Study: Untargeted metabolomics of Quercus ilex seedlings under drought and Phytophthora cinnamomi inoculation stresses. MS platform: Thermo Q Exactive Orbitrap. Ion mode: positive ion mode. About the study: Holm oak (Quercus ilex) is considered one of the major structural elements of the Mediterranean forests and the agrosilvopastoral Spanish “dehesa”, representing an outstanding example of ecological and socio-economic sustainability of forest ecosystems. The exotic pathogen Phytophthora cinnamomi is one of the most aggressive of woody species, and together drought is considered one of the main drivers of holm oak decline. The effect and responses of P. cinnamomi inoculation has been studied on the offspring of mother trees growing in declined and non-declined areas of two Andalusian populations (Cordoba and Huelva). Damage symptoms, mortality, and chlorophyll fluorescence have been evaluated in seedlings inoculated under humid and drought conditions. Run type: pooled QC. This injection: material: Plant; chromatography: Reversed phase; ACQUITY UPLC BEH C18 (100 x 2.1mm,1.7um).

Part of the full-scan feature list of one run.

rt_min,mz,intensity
4.41,102.9700,1.4e6
4.41,322.1732,1.9e6
4.41,129.0907,1.4e6
4.42,470.3692,2.2e6
4.42,309.1415,1.4e6
4.43,375.1255,1.0e7
4.43,370.1701,3.5e6
4.43,373.1826,2.6e6
4.43,211.0964,1.6e6
4.43,233.0779,1.6e6
4.43,107.0489,1.4e6
4.44,403.1568,3.3e6
4.44,307.1382,2.6e6
4.44,289.1277,2.5e6
4.44,329.1201,2.3e6
4.44,175.0750,1.9e6
4.44,171.1013,2.8e6
4.44,225.1092,2.8e6
4.44,258.1332,2.2e6
4.45,339.1069,2.2e6
4.45,438.1022,1.9e6
4.45,499.1777,1.5e6
4.45,147.0438,4.0e6
4.45,408.1282,2.8e6
4.45,419.1517,1.5e6
4.46,155.1064,1.7e6
4.46,137.0595,6.8e6
4.46,249.1117,4.0e6
4.46,425.1411,3.1e6
4.46,293.1467,2.3e6
4.46,605.2194,1.4e6
4.46,600.2641,1.3e6
4.47,374.1803,1.3e7
4.47,227.1249,4.1e6
4.47,169.0492,2.3e6
4.47,420.1857,2.2e6
4.47,402.2115,1.9e6
4.47,271.1648,1.4e6
4.47,411.1255,2.1e6
4.47,511.1777,1.8e6
4.47,195.1016,1.8e6
4.48,467.1516,3.7e6
4.48,515.1864,2.7e6
4.48,211.1300,2.1e6
4.50,371.1665,5.7e6
4.50,405.1361,1.9e6
4.50,373.1828,1.5e6
4.51,193.0857,5.8e6
4.51,305.0651,1.9e6
4.52,219.1012,2.4e6
4.52,102.9700,1.4e6
4.52,370.1702,8.1e6
4.52,249.1117,5.7e6
4.52,398.2014,2.2e6
4.52,600.2640,2.2e6
4.52,349.1487,2.1e6
4.52,565.1882,1.9e6
4.52,605.2194,1.8e6
4.52,363.1432,1.7e6
4.53,335.1331,4.1e6
4.53,409.1825,2.8e6
4.53,145.0856,2.7e6
4.53,391.1380,1.3e6
4.53,189.1270,2.9e6
4.54,197.1170,2.9e6
4.54,471.2065,8.2e6
4.54,389.1775,4.3e6
4.54,408.1282,2.4e6
4.54,233.0103,1.9e6
4.54,207.0987,1.3e6
4.55,521.1832,4.7e6
4.55,563.1539,2.0e6
4.55,392.1908,1.8e6
4.55,397.1463,1.5e6
4.56,134.9962,5.4e6
4.58,153.1271,8.1e6
4.58,211.1301,5.0e6
4.58,362.2407,1.9e6
4.58,405.1361,1.6e6
4.58,340.2589,1.4e6
4.58,449.1621,2.9e6
4.58,229.1794,2.2e6
4.58,102.9700,1.5e6
4.59,549.1935,3.4e6
4.59,265.1406,1.4e6
4.59,219.1012,1.1e7
4.59,469.1672,4.6e6
4.59,260.1852,2.5e6
4.59,427.1565,2.4e6
4.59,288.2164,2.0e6
4.59,540.2434,1.6e6
4.59,203.1274,1.6e6
4.60,187.1325,8.0e6
4.60,523.1988,5.7e6
4.60,171.1012,2.2e6
4.60,250.2008,1.4e6
4.60,347.1482,1.4e6
4.61,302.1957,6.7e6
4.61,274.1644,3.3e6
4.62,165.0907,6.0e6
4.62,137.0595,5.6e6
4.62,123.0438,2.8e6
4.62,183.1013,2.4e6
4.62,289.0814,2.1e6
4.62,133.0645,1.7e6
4.63,151.1115,7.9e6
4.63,169.1220,5.0e6
4.63,133.1009,3.4e6
4.63,213.1118,3.3e6
4.63,204.1591,3.3e6
4.63,215.1249,1.9e6
4.63,407.2621,1.5e6
4.63,402.1651,1.4e6
4.64,505.1881,4.0e6
4.64,126.0911,3.7e6
4.65,467.1515,8.3e6
4.66,449.1621,3.3e6
4.66,250.2008,1.5e6
4.66,277.1042,1.5e6
4.66,163.0750,5.3e6
4.66,363.1432,4.4e6
4.66,565.1883,4.1e6
4.66,123.0801,2.4e6
4.67,183.0649,1.1e7
4.67,432.2584,5.7e6
4.67,135.1165,5.3e6
4.67,161.1322,4.3e6
4.67,369.1901,3.7e6
4.67,163.1114,3.5e6
4.67,503.2090,3.1e6
4.67,131.0489,2.9e6
4.67,795.3761,2.7e6
4.67,119.0853,2.6e6
4.67,560.2330,2.1e6
4.67,393.2087,2.0e6
4.67,95.0853,1.9e6
4.67,394.2306,1.9e6
4.67,165.1271,1.5e6
4.67,149.0958,7.4e6
4.67,388.2533,3.0e6
4.67,563.1725,2.3e6
4.67,113.0594,1.7e6
4.67,179.1427,1.5e6
4.67,455.2379,1.3e6
4.68,295.1148,2.0e6
4.68,362.1226,1.9e6
4.68,273.1327,1.9e6
4.68,167.1063,7.1e6
4.68,155.1063,1.7e6
4.68,197.0806,1.6e6
4.68,248.1852,1.6e6
4.68,173.1169,1.5e6
4.68,195.0985,1.5e6
4.69,231.0647,6.1e6
4.69,147.0438,4.3e6
4.69,107.0853,2.8e6
4.69,373.1463,1.8e6
4.69,367.2696,1.6e6
4.69,125.0959,1.5e6
4.69,227.1637,3.3e6
4.69,121.1009,2.9e6
4.69,377.1449,2.1e6
4.70,267.1562,1.2e7
4.70,262.2009,7.9e6
4.70,165.0543,7.4e6
4.70,265.1429,4.0e6
4.70,549.1934,3.6e6
4.70,300.1801,1.6e6
4.70,287.1484,1.1e7
4.70,191.1426,4.5e6
4.70,466.2274,3.3e6
4.70,167.1427,3.1e6
4.70,487.1252,2.6e6
4.70,213.1118,2.1e6
4.70,345.0989,1.4e6
4.70,410.2617,1.3e6
4.70,290.2321,1.3e6
4.71,404.2272,1.3e7
4.71,221.1532,1.0e7
4.71,153.1271,7.5e6
4.71,123.1165,6.0e6
4.71,211.1299,4.5e6
4.71,147.1165,3.9e6
4.71,239.1637,3.6e6
4.71,633.1076,3.3e6
4.71,307.1382,2.9e6
4.71,145.1009,2.3e6
4.71,356.2537,2.2e6
4.71,213.0774,2.1e6
4.71,440.1120,2.1e6
4.71,329.1191,1.9e6
4.71,458.2223,1.8e6
4.71,441.1196,1.8e6
4.71,171.1164,1.6e6
4.71,303.0131,9.4e6
4.71,449.1621,7.0e6
4.71,465.0654,3.5e6
4.71,203.1275,2.2e6
4.71,425.1410,1.7e6
4.71,482.0920,1.4e6
4.72,402.1652,5.3e6
4.72,390.1152,4.4e6
4.72,385.1598,4.1e6
4.72,206.0809,3.6e6
4.72,371.1669,2.8e6
4.73,223.0962,1.7e6
4.74,467.1516,2.9e6
4.74,263.0885,2.3e6
4.74,507.2403,1.9e6
4.74,241.1066,1.4e6
4.75,102.9700,1.3e6
4.75,507.2040,2.2e6
4.75,163.0386,2.2e6
4.76,401.1588,3.1e6
4.76,409.1099,1.8e6
4.76,419.1690,1.6e6
4.77,407.1441,2.6e6
4.77,395.0942,1.2e7
4.77,390.1388,9.3e6
4.77,105.0333,8.7e6
4.77,179.0699,8.6e6
4.77,373.1123,5.0e6
4.77,355.1017,3.2e6
4.77,102.9699,1.3e6
4.78,516.2641,1.5e6
4.78,488.2329,1.3e7
4.78,471.2064,1.0e7
4.78,453.1958,3.8e6
4.78,255.0802,2.8e6
4.78,563.1724,2.6e6
4.78,335.1330,1.8e6
4.79,412.2170,1.0e7
4.79,417.1724,7.6e6
4.79,317.1378,4.4e6
4.79,129.0543,3.5e6
4.79,309.1175,1.7e6
4.79,87.0802,6.3e6
4.79,123.0438,2.2e6
4.79,273.0753,1.5e6
4.80,151.1115,1.3e7
4.80,169.1220,8.1e6
4.80,443.0965,7.4e6
4.80,123.1166,7.2e6
4.80,133.1009,5.6e6
4.80,197.1170,2.9e6
4.80,419.1515,1.8e6
4.80,195.1015,1.6e6
4.80,204.1591,3.6e6
4.80,232.1903,2.2e6
4.80,153.0543,1.5e6
4.80,223.0936,1.5e6
4.80,271.0849,1.4e6
4.80,125.9860,1.4e6
4.80,113.0594,1.3e6
4.81,303.0131,2.6e6
4.81,131.0489,1.5e6
4.81,422.1074,2.8e6
4.81,334.2218,1.8e6
4.81,365.1589,1.5e6
4.81,544.2380,1.4e6
4.83,549.1934,2.0e6
4.83,467.1517,5.0e6
4.83,149.0959,3.5e6
4.83,462.1961,3.0e6
4.84,252.0862,3.1e6
4.84,431.0965,2.6e6
4.84,249.1093,8.5e6
4.84,109.0646,1.9e6
4.85,227.1274,1.2e7
4.85,189.1270,1.1e7
4.85,107.0853,9.9e6
4.85,207.0624,6.2e6
4.85,161.1322,5.5e6
4.85,123.0802,4.2e6
4.85,153.0907,3.2e6
4.85,101.0595,3.1e6
4.85,411.1984,2.5e6
4.85,147.1165,2.2e6
4.85,432.2584,2.2e6
4.85,105.0697,2.1e6
4.85,135.0802,1.7e6
4.85,213.0774,1.4e6
4.85,171.1376,1.4e6
4.85,498.3640,3.0e6
4.85,193.1584,2.7e6
4.85,193.0493,2.2e6
4.85,175.1478,1.8e6
4.86,463.1777,1.1e7
4.86,193.0857,5.4e6
4.86,429.2087,2.9e6
4.86,369.1173,2.4e6
4.86,219.1012,1.5e6
4.86,394.2306,1.4e6
4.86,395.1693,1.4e6
4.86,404.1544,5.3e6
4.86,409.1098,4.2e6
4.86,405.1724,4.1e6
4.86,579.2037,3.0e6
4.86,211.0962,2.2e6
4.87,593.1643,2.6e6
4.87,435.1277,1.7e6
4.88,439.1567,7.0e6
4.88,434.2013,9.1e6
4.88,371.1670,4.7e6
4.88,184.0965,2.3e6
4.88,492.1832,1.9e6
4.89,391.1381,8.6e6
4.89,135.1166,6.7e6
4.89,211.1300,5.6e6
4.89,413.1199,5.5e6
4.89,473.1985,3.8e6
4.89,153.1271,2.2e6
4.90,239.0885,1.5e6
4.91,218.1383,1.5e6
4.91,223.0937,1.1e7
4.91,165.0907,4.9e6
4.91,119.0853,2.0e6
4.91,209.0806,1.8e6
4.92,419.1516,1.2e7
4.92,249.1117,9.4e6
4.92,305.0651,3.1e6
4.92,600.2639,2.0e6
4.92,605.2193,2.0e6
4.92,267.1222,1.8e6
4.92,149.0959,8.1e6
4.92,193.1584,5.7e6
4.92,413.2138,5.7e6
4.92,107.0489,4.5e6
4.92,303.1334,3.4e6
4.92,227.1637,3.1e6
4.92,189.0882,2.9e6
4.92,175.1478,2.2e6
4.93,209.1533,8.1e6
4.93,437.1410,3.6e6
4.93,432.2795,2.2e6
4.93,249.1456,2.0e6
4.93,319.1171,1.9e6
4.93,307.1147,4.5e6
4.93,195.1014,3.9e6
4.93,167.0700,3.8e6
4.93,447.1980,2.4e6
4.93,267.1562,1.8e6
4.93,437.2348,1.4e6
4.94,147.0438,3.4e6
4.94,165.0543,2.5e6
4.94,179.0699,2.2e6
4.94,355.1720,2.2e6
4.94,583.4531,1.4e6
4.95,292.2302,2.3e6
4.95,365.1337,6.2e6
4.95,475.1202,2.4e6
4.95,125.9859,1.4e6
4.95,443.0964,1.3e6
4.96,114.0911,4.8e6
4.96,260.2328,1.8e6
4.96,93.0697,1.8e6
4.96,531.2038,5.1e6
4.96,359.1693,3.0e6
4.96,181.0858,3.0e6
4.96,271.0848,2.3e6
4.96,232.1903,1.6e6
4.96,499.1436,1.5e6
4.96,526.2484,1.4e6
4.97,133.1009,1.2e7
4.97,123.1166,1.0e7
4.97,109.1010,8.3e6
4.97,187.1325,7.9e6
4.97,433.1308,7.6e6
4.97,107.0853,4.4e6
4.97,428.1755,2.3e6
4.97,287.0572,1.8e6
4.97,105.0697,1.4e6
4.97,227.1249,7.4e6
4.97,395.1306,2.2e6
4.99,173.0285,6.8e6
4.99,219.0995,3.9e6
4.99,167.1064,3.8e6
4.99,515.1864,2.6e6
4.99,242.1746,1.9e6
4.99,359.0754,1.8e6
4.99,471.3532,1.6e6
4.99,210.1097,6.6e6
4.99,170.1172,5.4e6
4.99,188.1277,3.7e6
4.99,257.1014,3.0e6
4.99,414.1962,2.4e6
4.99,292.1386,1.4e6
5.00,185.1169,8.0e6
5.00,225.1092,6.1e6
5.00,134.9962,5.6e6
5.00,437.1410,4.5e6
5.00,435.1273,1.8e6
5.00,425.1410,2.7e6
5.00,297.0940,1.9e6
5.01,291.0971,8.4e6
5.01,118.9788,1.2e7
5.01,313.0789,2.5e6
5.01,487.2140,2.2e6
5.01,125.9859,1.4e6
5.02,194.1148,1.1e7
